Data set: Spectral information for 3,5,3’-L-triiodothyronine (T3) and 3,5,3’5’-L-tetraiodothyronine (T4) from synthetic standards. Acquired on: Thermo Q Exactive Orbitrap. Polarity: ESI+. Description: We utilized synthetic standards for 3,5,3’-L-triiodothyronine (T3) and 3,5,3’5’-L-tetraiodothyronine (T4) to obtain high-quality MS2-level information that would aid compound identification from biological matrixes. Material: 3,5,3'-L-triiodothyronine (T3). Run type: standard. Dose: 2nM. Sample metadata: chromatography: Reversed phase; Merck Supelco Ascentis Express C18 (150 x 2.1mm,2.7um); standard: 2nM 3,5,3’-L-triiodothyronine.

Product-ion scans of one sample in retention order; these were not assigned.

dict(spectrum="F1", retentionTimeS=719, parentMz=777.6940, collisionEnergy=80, mz=[59.957,66.103,69.127,71.254,91.275,91.644,123.189,149.269,178.328,185.029,211.702,284.390], rel_int=[0.694,0.696,0.723,0.685,0.908,1.000,0.824,0.857,0.753,0.755,0.791,0.721])

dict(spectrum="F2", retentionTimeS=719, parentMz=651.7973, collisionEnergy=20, mz=[52.140,81.337,89.867,91.645,137.577,144.880,185.462,207.422,233.607,296.857], rel_int=[0.670,0.710,0.837,0.780,0.770,1.000,0.683,0.791,0.770,0.748])

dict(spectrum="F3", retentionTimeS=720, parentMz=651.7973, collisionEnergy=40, mz=[61.084,184.905,293.220,597.749], rel_int=[0.744,0.760,1.000,0.888])

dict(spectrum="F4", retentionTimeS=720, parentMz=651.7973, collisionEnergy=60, mz=[87.002,280.835,287.084,345.332], rel_int=[0.883,1.000,0.879,0.956])

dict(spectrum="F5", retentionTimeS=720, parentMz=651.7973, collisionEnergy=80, mz=[156.902,185.237,187.825,593.498], rel_int=[0.750,0.766,0.795,1.000])

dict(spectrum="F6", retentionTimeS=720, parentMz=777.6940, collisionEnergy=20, mz=[54.880,61.605,67.574,107.068], rel_int=[0.776,0.903,0.961,1.000])

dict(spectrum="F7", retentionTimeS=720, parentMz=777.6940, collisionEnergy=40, mz=[60.611,62.330,75.473,91.644,173.178,179.585,244.233,584.853], rel_int=[0.727,0.809,0.884,0.997,0.734,0.833,1.000,0.865])

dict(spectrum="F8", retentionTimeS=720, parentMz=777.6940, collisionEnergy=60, mz=[91.644,103.909], rel_int=[1.000,0.715])

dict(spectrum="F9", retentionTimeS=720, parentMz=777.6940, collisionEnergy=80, mz=[60.616,66.282,69.583,80.445,88.170,91.644,236.471,320.918,353.591], rel_int=[0.642,0.718,0.728,0.706,0.784,1.000,0.787,0.918,0.963])
